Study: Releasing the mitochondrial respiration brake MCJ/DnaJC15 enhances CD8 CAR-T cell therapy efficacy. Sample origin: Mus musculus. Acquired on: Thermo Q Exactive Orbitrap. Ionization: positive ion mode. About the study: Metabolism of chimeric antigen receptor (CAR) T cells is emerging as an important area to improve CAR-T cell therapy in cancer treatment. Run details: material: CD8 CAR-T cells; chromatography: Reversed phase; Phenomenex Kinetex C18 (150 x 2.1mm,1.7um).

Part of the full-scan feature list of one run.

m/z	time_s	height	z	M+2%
140.118	193	6.4e4	-	-
101.108	193	5.0e4	-	-
107.061	193	4.6e4	-	-
152.118	193	4.5e4	-	-
101.035	193	3.8e4	-	-
642.516	194	1.1e6	1	8
71.391	194	5.7e4	-	-
444.405	194	4.8e4	-	-
369.384	194	2.2e5	-	-
647.471	194	1.7e5	1	8
74.097	194	9.7e5	-	-
603.445	194	1.9e5	1	-
66.499	194	5.9e4	-	-
626.521	194	4.5e4	1	-
113.108	194	1.1e5	-	-
99.056	195	5.2e5	-	-
83.061	195	4.7e5	-	-
124.087	195	4.3e5	-	-
111.092	195	1.3e5	-	-
554.463	195	1.0e6	1	6
582.494	195	5.8e4	1	-
110.020	196	7.9e5	-	-
83.061	196	2.6e5	-	-
99.056	196	2.2e5	-	-
559.418	196	1.9e5	1	-
124.087	196	1.6e5	-	-
179.093	196	7.0e4	-	-
510.437	197	7.5e5	1	5
515.392	197	2.3e5	-	-
538.468	197	7.4e4	1	-
516.395	197	6.2e4	-	-
167.093	197	3.7e4	-	-
176.106	197	3.6e4	-	-
610.185	198	2.2e5	-	-
471.366	198	2.7e5	1	-
124.087	198	6.4e5	1	-
99.055	198	6.3e5	-	-
113.071	198	5.1e5	-	-
466.410	198	4.5e5	1	5
140.082	198	1.6e5	-	-
113.108	198	1.5e5	-	-
95.061	198	8.4e4	-	-
110.522	198	8.4e4	-	-
494.442	198	8.0e4	1	-
107.061	198	7.2e4	-	-
370.387	198	5.7e4	-	-
114.103	198	5.4e4	-	-
96.068	198	5.0e4	-	-
148.087	198	4.4e4	-	-
142.134	198	4.3e4	-	-
194.140	198	3.7e4	-	-
83.061	198	7.7e5	1	-
87.092	198	5.7e5	-	-
128.118	198	5.2e5	1	-
126.103	198	3.9e5	-	-
111.092	198	3.2e5	-	-
97.076	198	2.5e5	-	-
422.384	198	2.5e5	1	-
112.087	198	2.4e5	-	-
110.071	198	2.2e5	-	-
123.079	198	2.1e5	-	-
153.113	198	1.9e5	-	-
101.071	198	1.8e5	-	-
163.098	198	1.7e5	1	-
427.339	198	1.6e5	-	-
99.092	198	1.4e5	-	-
122.071	198	1.2e5	-	-
138.103	198	1.0e5	-	-
151.098	198	8.9e4	-	-
101.035	198	8.7e4	-	-
140.118	198	8.6e4	-	-
136.087	198	8.3e4	-	-
167.129	198	8.3e4	-	-
155.129	198	7.7e4	-	-
125.107	198	7.2e4	-	-
101.108	198	6.9e4	-	-
131.082	198	6.3e4	-	-
152.118	198	6.2e4	-	-
98.072	198	5.9e4	-	-
70.065	198	5.8e4	-	-
109.076	198	5.6e4	-	-
165.114	198	5.3e4	-	-
169.145	198	4.9e4	-	-
149.082	198	4.7e4	-	-
154.134	198	4.6e4	-	-
120.056	198	4.2e4	-	-
129.066	198	4.1e4	-	-
103.087	198	3.6e4	-	-
450.415	199	7.8e4	1	-
405.357	199	3.8e4	-	-
611.185	199	1.1e5	-	-
110.020	200	8.2e5	-	-
612.181	200	7.8e4	-	-
428.343	200	4.3e4	-	-
202.078	200	9.2e5	-	-
535.400	200	3.8e4	-	-
378.358	200	7.9e4	1	-
383.313	200	6.4e4	1	-
406.389	200	4.6e4	1	-
85.076	201	4.9e5	-	-
101.071	201	7.2e4	-	-
95.061	201	4.7e4	-	-
99.055	201	3.6e5	-	-
83.061	201	3.4e5	-	-
124.087	201	3.0e5	-	-
128.118	201	2.4e5	-	-
87.092	201	2.4e5	-	-
126.103	201	1.7e5	-	-
111.092	201	1.4e5	-	-
97.076	201	1.1e5	-	-
140.118	201	5.0e4	-	-
125.107	201	5.0e4	-	-
113.108	201	1.2e5	-	-
99.092	201	7.3e4	-	-
101.035	201	4.4e4	-	-
98.072	201	3.8e4	-	-
548.408	201	3.7e4	2	-
101.108	201	3.6e4	-	-
99.056	203	3.2e5	1	-
163.098	203	1.1e5	-	-
140.082	203	1.1e5	-	-
123.079	203	9.8e4	-	-
155.129	203	5.0e4	-	-
114.103	203	4.8e4	-	-
124.087	203	3.0e5	1	-
83.061	203	2.8e5	-	-
111.092	203	1.2e5	-	-
153.113	203	7.6e4	-	-
101.071	203	7.0e4	-	-
110.020	204	8.2e5	-	-
124.087	204	3.6e5	-	-
99.055	204	3.4e5	-	-
87.092	204	1.9e5	-	-
202.078	205	9.0e5	-	-
86.953	205	5.7e4	-	-
504.382	205	4.4e4	-	-
110.020	205	6.6e5	-	-
85.076	206	3.9e5	-	-
99.056	206	2.0e5	-	-
83.061	207	6.2e5	-	-
124.087	207	5.4e5	1	-
113.071	207	5.2e5	-	-
128.118	207	3.7e5	1	-
126.103	207	2.6e5	-	-
111.092	207	2.1e5	-	-
97.076	207	1.9e5	-	-
140.082	207	1.9e5	-	-
84.286	207	1.7e5	-	-
123.079	207	1.6e5	-	-
113.108	207	1.4e5	-	-
101.071	207	1.0e5	-	-
99.092	207	1.0e5	-	-
122.071	207	9.2e4	-	-
138.103	207	8.7e4	-	-
140.118	207	7.5e4	-	-
95.061	207	7.1e4	-	-
114.103	207	6.8e4	-	-
101.035	207	5.4e4	-	-
131.082	207	4.8e4	-	-
70.065	207	4.3e4	-	-
149.082	207	4.2e4	-	-
109.076	207	4.1e4	-	-
142.134	207	3.7e4	-	-
86.079	207	3.5e4	-	-
312.363	207	8.7e4	-	-
74.096	207	1.0e6	-	-
90.977	207	2.8e5	-	-
74.096	209	9.3e5	-	-
99.055	210	2.5e5	-	-
124.087	210	5.2e5	1	-
83.061	210	4.9e5	-	-
126.103	210	2.3e5	-	-
111.092	210	1.8e5	-	-
123.079	210	1.6e5	-	-
110.071	210	1.4e5	-	-
95.061	210	7.6e4	-	-
101.035	210	7.1e4	-	-
107.061	210	5.8e4	-	-
96.068	210	5.1e4	-	-
84.286	210	1.9e5	-	-
110.522	210	5.3e4	-	-
202.078	211	9.2e5	-	-
85.076	211	7.7e5	-	-
87.092	211	3.7e5	-	-
128.118	211	3.2e5	-	-
163.098	211	1.9e5	-	-
112.087	211	1.7e5	-	-
97.076	211	1.4e5	-	-
140.082	211	1.4e5	-	-
153.113	211	1.2e5	-	-
122.071	211	8.9e4	-	-
99.092	211	8.8e4	-	-
167.129	211	8.1e4	-	-
140.118	211	7.7e4	-	-
138.103	211	6.4e4	-	-
165.113	211	6.4e4	-	-
136.087	211	6.1e4	-	-
155.129	211	5.9e4	-	-
169.145	211	5.8e4	-	-
151.098	211	5.8e4	-	-
152.118	211	5.5e4	-	-
179.093	211	5.5e4	-	-
114.103	211	5.4e4	-	-
125.107	211	4.9e4	-	-
98.071	211	4.9e4	-	-
161.082	211	4.9e4	-	-
148.087	211	4.4e4	-	-
176.106	211	3.9e4	-	-
194.140	211	3.8e4	-	-
101.108	211	3.8e4	-	-
160.074	211	3.5e4	-	-
74.096	213	9.4e5	-	-
110.020	213	5.9e5	-	-
85.076	214	4.6e5	-	-
83.061	214	3.5e5	-	-
99.056	214	3.4e5	-	-
124.087	214	2.9e5	-	-
97.076	214	9.5e4	-	-
111.092	214	9.3e4	-	-
112.087	214	7.1e4	-	-
776.233	215	3.2e5	1	50
84.286	215	2.0e5	-	-
86.953	215	6.0e4	-	-
804.264	215	1.1e5	1	56
781.188	215	9.4e4	1	55
99.055	215	5.7e5	-	-
124.087	215	4.7e5	-	-
83.061	215	4.1e5	-	-
153.113	215	1.2e5	-	-
84.286	216	1.8e5	-	-
74.097	217	6.7e5	-	-
83.061	217	4.6e5	-	-
84.286	218	1.8e5	-	-
74.097	218	9.2e5	-	-
111.092	218	1.2e5	-	-
97.076	218	9.6e4	-	-
153.113	219	8.7e4	-	-
95.061	219	5.9e4	-	-
107.061	219	5.2e4	-	-
74.096	220	9.9e5	-	-
84.286	220	2.0e5	-	-
99.055	220	5.9e5	1	-
87.092	220	3.6e5	-	-
122.071	220	6.9e4	-	-
138.103	220	6.1e4	-	-
136.087	220	5.2e4	-	-
98.072	220	4.7e4	-	-
101.035	220	4.2e4	-	-
101.108	220	4.0e4	-	-
96.068	220	3.9e4	-	-
128.118	221	2.7e5	1	-
123.079	221	1.5e5	-	-
110.071	221	1.3e5	-	-
101.071	221	8.6e4	-	-
758.222	221	2.3e5	-	-
110.522	221	4.0e4	-	-
110.020	222	5.6e5	-	-
84.286	222	2.0e5	-	-
759.223	222	1.6e5	1	32
84.286	224	2.3e5	-	-
226.951	225	1.0e6	-	-
90.977	225	8.2e5	-	-
83.061	225	4.9e5	-	-
99.055	225	4.4e5	-	-
86.953	225	8.9e4	-	-
99.092	225	6.5e4	-	-
72.081	225	5.9e4	-	-
95.061	225	5.0e4	-	-
101.035	225	4.4e4	-	-
113.071	225	7.0e5	-	-
69.045	225	3.8e5	-	-
229.137	225	7.4e4	-	-
769.561	226	3.7e5	2	-
812.559	226	1.1e5	1	-
127.087	226	1.1e5	-	-
815.047	226	1.0e5	-	-
103.956	226	9.3e4	-	-
774.542	226	8.5e4	-	-
753.055	226	7.2e4	-	-
181.145	226	3.6e4	-	-
158.964	226	9.6e5	-	-
781.053	226	5.6e5	1	-
88.076	226	5.4e5	-	-
294.939	226	5.1e5	-	-
792.552	226	3.6e5	2	-
767.543	226	2.2e5	2	-
141.102	226	2.0e5	-	-
113.108	226	1.8e5	-	-
806.061	226	1.8e5	1	-
874.555	226	1.3e5	1	-
834.603	226	1.2e5	1	-
766.538	226	9.6e4	-	-
136.048	226	9.4e4	-	-
426.218	226	9.0e4	-	-
898.556	226	8.9e4	-	-
786.253	226	8.0e4	1	51
462.852	226	7.9e4	-	-
724.528	226	7.6e4	-	-
115.123	226	7.1e4	-	-
794.604	226	6.9e4	-	-
793.594	226	6.6e4	-	-
860.538	226	6.5e4	1	-
218.920	226	6.1e4	-	-
849.040	226	5.9e4	-	-
105.043	226	5.9e4	-	-
894.534	226	5.6e4	1	-
393.298	226	5.4e4	-	-
883.536	226	4.9e4	-	-
759.634	226	4.9e4	-	-
780.045	226	4.8e4	-	-
827.047	226	4.8e4	2	-
753.588	226	4.7e4	-	-
132.077	226	4.6e4	-	-
750.543	226	4.4e4	-	-
817.557	226	4.0e4	-	-
835.667	226	3.6e4	-	-
804.552	226	1.1e6	1	-
84.286	226	9.7e5	-	-
806.568	226	9.7e5	1	-
848.539	226	9.6e5	1	16
754.536	226	8.5e5	1	-
362.926	226	8.1e5	1	-
430.914	226	7.5e5	-	-
88.112	226	6.9e5	-	-
790.576	226	5.4e5	1	14
830.569	226	4.8e5	1	21
766.575	226	4.6e5	1	-
706.539	226	3.9e5	1	-
498.901	226	3.8e5	-	-
369.352	226	3.8e5	-	-
136.062	226	3.5e5	-	-
744.555	226	3.3e5	1	20
725.557	226	3.3e5	1	-
448.291	226	3.3e5	1	-
752.559	226	3.2e5	1	-
162.907	226	3.0e5	-	-
252.876	226	2.8e5	-	-
86.729	226	2.8e5	-	-
756.554	226	2.6e5	2	-
518.322	226	2.4e5	1	-
216.923	226	2.3e5	-	-
86.953	226	2.3e5	-	-
320.864	226	2.0e5	-	-
326.877	226	2.0e5	-	-
120.102	226	1.9e5	-	-
872.540	226	1.9e5	1	-
916.527	226	1.9e5	1	-
121.966	226	1.8e5	-	-
836.542	226	1.7e5	1	-
388.851	226	1.5e5	-	-
822.524	226	1.5e5	1	-
243.942	226	1.5e5	-	-
456.839	226	1.3e5	-	-
87.177	226	1.3e5	-	-
86.840	226	1.2e5	-	-
87.064	226	1.1e5	-	-
776.561	226	1.1e5	-	-
764.557	226	1.0e5	1	-
838.559	226	9.8e4	1	-
682.429	226	9.5e4	-	-
813.685	226	9.4e4	-	-
352.898	226	9.4e4	-	-
298.882	226	9.3e4	-	-
84.509	226	8.9e4	-	-
728.520	226	8.5e4	-	-
772.551	226	8.3e4	-	-
89.843	226	8.1e4	-	-
751.573	226	7.6e4	-	-
774.565	226	7.5e4	-	-
876.571	226	7.4e4	-	-
84.510	226	7.2e4	-	-
785.653	226	7.1e4	-	-
530.839	226	6.5e4	-	-
718.575	226	6.2e4	-	-
797.588	226	5.6e4	-	-
772.586	226	5.6e4	-	-
668.414	226	5.3e4	-	-
902.539	226	5.2e4	-	-
771.610	226	5.1e4	-	-
87.288	226	4.9e4	-	-
371.316	226	4.6e4	-	-
371.163	226	4.6e4	-	-
787.669	226	4.6e4	-	-
89.395	226	4.4e4	-	-
730.428	226	4.2e4	-	-
742.064	226	3.8e4	-	-
734.571	227	5.2e5	1	12
84.398	227	4.7e5	-	-
742.575	227	4.2e5	1	-
814.561	227	2.8e5	1	-
194.118	227	2.6e5	-	-
729.591	227	2.4e5	1	-
616.359	227	1.8e5	-	-
878.540	227	1.7e5	-	-
744.591	227	1.7e5	1	-
768.591	227	1.6e5	-	-
213.142	227	1.5e5	-	-
731.608	227	1.3e5	-	-
257.168	227	1.1e5	-	-
788.559	227	1.0e5	1	-
